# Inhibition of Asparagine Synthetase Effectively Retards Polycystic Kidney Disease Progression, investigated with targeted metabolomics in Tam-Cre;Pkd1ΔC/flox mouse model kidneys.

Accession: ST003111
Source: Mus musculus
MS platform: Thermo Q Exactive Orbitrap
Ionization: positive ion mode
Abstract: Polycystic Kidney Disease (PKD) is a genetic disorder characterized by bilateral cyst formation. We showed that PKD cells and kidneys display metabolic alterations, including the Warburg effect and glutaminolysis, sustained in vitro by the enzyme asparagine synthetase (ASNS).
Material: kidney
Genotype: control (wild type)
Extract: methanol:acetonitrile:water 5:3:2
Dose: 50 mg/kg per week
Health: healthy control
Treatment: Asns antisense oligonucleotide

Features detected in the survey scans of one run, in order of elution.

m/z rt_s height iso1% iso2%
612.505 211 5.6e4 - -
175.098 212 1.4e5 - -
686.439 212 2.3e5 27 -
663.454 212 2.3e5 49 -
594.494 212 1.1e5 40 -
485.381 213 1.1e5 - -
685.436 213 4.7e5 - -
110.522 213 1.2e5 - -
853.555 213 9.7e4 - -
480.426 213 9.5e4 39 -
110.020 213 1.2e6 - -
111.020 213 4.4e5 - -
140.068 213 1.3e5 - -
776.233 213 8.1e4 61 60
175.098 214 1.6e5 - -
110.522 214 9.2e4 - -
99.056 214 1.5e6 - -
826.536 214 9.7e4 - -
852.552 214 1.6e5 - -
790.573 215 1.3e5 52 -
788.557 215 7.6e4 45 -
927.726 215 5.8e4 - -
529.408 215 5.8e4 - -
179.093 215 6.0e5 - -
202.109 215 3.1e5 - -
164.101 215 1.1e5 - -
842.602 215 5.8e4 - -
816.581 216 1.4e5 - -
827.539 216 5.9e4 - -
110.522 216 1.0e5 - -
141.085 217 1.1e5 - -
754.536 217 9.5e4 - -
371.358 217 8.4e4 - -
441.355 217 6.2e4 - -
175.098 218 1.5e5 - -
358.277 219 2.4e5 22 -
110.522 219 1.1e5 - -
208.156 219 9.9e4 - -
204.124 219 9.2e4 - -
151.098 219 4.6e5 - -
128.118 220 1.2e6 - -
83.061 220 1.2e5 - -
97.076 221 1.1e6 - -
123.079 221 1.0e6 - -
111.092 221 8.6e5 - -
122.071 221 6.3e5 - -
82.053 221 2.2e5 - -
84.064 221 2.0e5 - -
144.982 221 7.3e5 - -
83.062 221 6.1e4 - -
128.118 222 9.7e5 - -
175.098 222 1.9e5 - -
216.124 222 6.7e4 - -
202.109 222 2.7e5 15 -
160.074 222 2.1e5 - -
190.109 222 1.8e5 - -
165.077 222 1.1e5 - -
149.095 222 9.6e4 - -
147.067 222 9.4e4 - -
217.120 222 5.5e4 - -
179.093 223 6.7e5 - -
161.082 223 4.3e5 - -
175.098 223 1.7e5 - -
200.093 223 1.7e5 - -
176.093 223 1.1e5 - -
135.067 223 8.2e4 - -
191.093 223 8.1e4 - -
225.098 223 7.0e4 - -
193.108 223 6.1e4 - -
413.266 223 1.6e6 23 3
803.543 223 1.8e5 - -
299.110 223 1.4e5 - -
149.023 223 1.4e5 - -
429.240 223 1.3e5 35 -
131.082 224 3.4e5 - -
87.092 224 1.7e6 - -
128.118 224 1.4e6 - -
110.071 224 1.3e6 - -
111.092 224 8.4e5 - -
170.092 224 1.1e5 - -
84.056 224 1.0e5 - -
122.071 224 5.6e5 7 -
74.060 224 4.4e5 - -
167.093 224 2.7e5 - -
125.071 224 2.3e5 - -
178.109 224 1.5e5 - -
371.316 224 1.4e5 24 -
177.077 224 8.0e4 - -
153.113 224 7.9e5 - -
194.140 224 2.3e5 - -
192.124 224 2.1e5 - -
179.129 224 1.8e5 - -
180.124 224 1.4e5 - -
196.156 224 1.0e5 - -
233.151 224 7.0e4 - -
191.129 224 6.7e4 - -
171.160 224 5.7e4 - -
86.073 224 5.4e4 - -
393.298 225 5.6e5 25 -
109.522 225 6.3e4 - -
772.026 225 5.3e4 - -
110.020 225 1.7e6 - -
229.141 225 5.8e4 - -
101.071 225 1.1e6 - -
173.078 225 6.6e4 - -
217.105 225 2.1e5 - -
448.291 225 9.3e4 - -
747.535 225 8.1e4 - -
558.486 225 6.9e4 - -
786.063 225 5.6e4 - -
243.942 226 2.4e5 - -
107.967 226 2.1e5 - -
426.218 226 1.9e5 - -
797.562 226 9.4e4 - -
379.916 226 9.4e4 - -
742.538 226 7.2e4 - -
261.131 226 7.0e4 - -
162.907 226 6.2e4 - -
750.012 226 5.9e4 - -
74.096 226 1.6e6 - -
90.977 226 1.5e6 - -
782.568 226 1.4e6 48 -
756.552 226 1.2e6 46 -
832.583 226 1.0e6 54 -
808.584 226 9.3e5 54 -
806.568 226 7.4e5 54 -
158.964 226 7.3e5 - -
724.528 226 6.5e5 45 -
566.322 226 6.4e5 28 -
362.926 226 5.0e5 - -
69.045 226 4.6e5 - -
430.914 226 4.6e5 - -
856.584 226 3.8e5 47 30
294.939 226 3.8e5 - -
766.574 226 3.6e5 50 -
840.588 226 3.3e5 64 -
852.552 226 2.7e5 63 -
790.573 226 2.5e5 32 -
744.591 226 2.4e5 - -
746.510 226 2.4e5 40 -
750.543 226 2.3e5 36 -
848.537 226 2.2e5 55 -
754.536 226 2.0e5 43 -
826.536 226 1.9e5 43 -
850.556 226 1.7e5 - -
454.293 226 1.7e5 - -
798.568 226 1.5e5 69 -
876.570 226 1.5e5 - -
824.538 226 1.5e5 - -
481.872 226 1.4e5 - -
788.558 226 1.4e5 - -
782.061 226 1.3e5 - -
795.069 226 1.2e5 122 -
90.067 226 1.2e5 - -
104.107 226 1.1e5 - -
337.178 226 1.1e5 - -
808.077 226 1.0e5 - -
770.568 226 1.0e5 70 -
784.077 226 9.6e4 - -
775.547 226 9.4e4 - -
819.576 226 9.1e4 70 -
127.087 226 9.1e4 - -
811.578 226 8.3e4 101 -
87.401 226 8.2e4 - -
797.589 226 8.0e4 - -
536.165 226 8.0e4 71 -
749.532 226 7.5e4 - -
772.583 226 7.4e4 - -
767.543 226 7.4e4 - -
86.729 226 7.1e4 - -
218.920 226 7.1e4 - -
889.499 226 6.6e4 - -
544.340 226 1.7e6 28 -
784.586 226 1.7e6 45 -
818.607 226 9.2e5 59 -
834.602 226 8.8e5 51 -
830.570 226 8.3e5 50 -
224.988 226 7.0e5 - -
768.590 226 6.6e5 54 14
165.113 226 6.2e5 10 -
764.523 226 5.7e5 44 -
88.112 226 5.4e5 - -
590.322 226 5.3e5 - -
804.554 226 5.3e5 53 -
330.204 226 4.0e5 - -
130.159 226 3.2e5 - -
242.925 226 3.2e5 - -
796.526 226 3.2e5 39 -
289.177 226 3.1e5 - -
830.547 226 2.9e5 - -
222.113 226 2.9e5 - -
88.066 226 2.8e5 - -
345.897 226 2.7e5 - -
277.910 226 2.6e5 - -
413.885 226 2.6e5 - -
194.118 226 2.5e5 - -
84.286 226 2.4e5 - -
249.915 226 2.4e5 - -
123.964 226 2.4e5 - -
733.558 226 2.2e5 - -
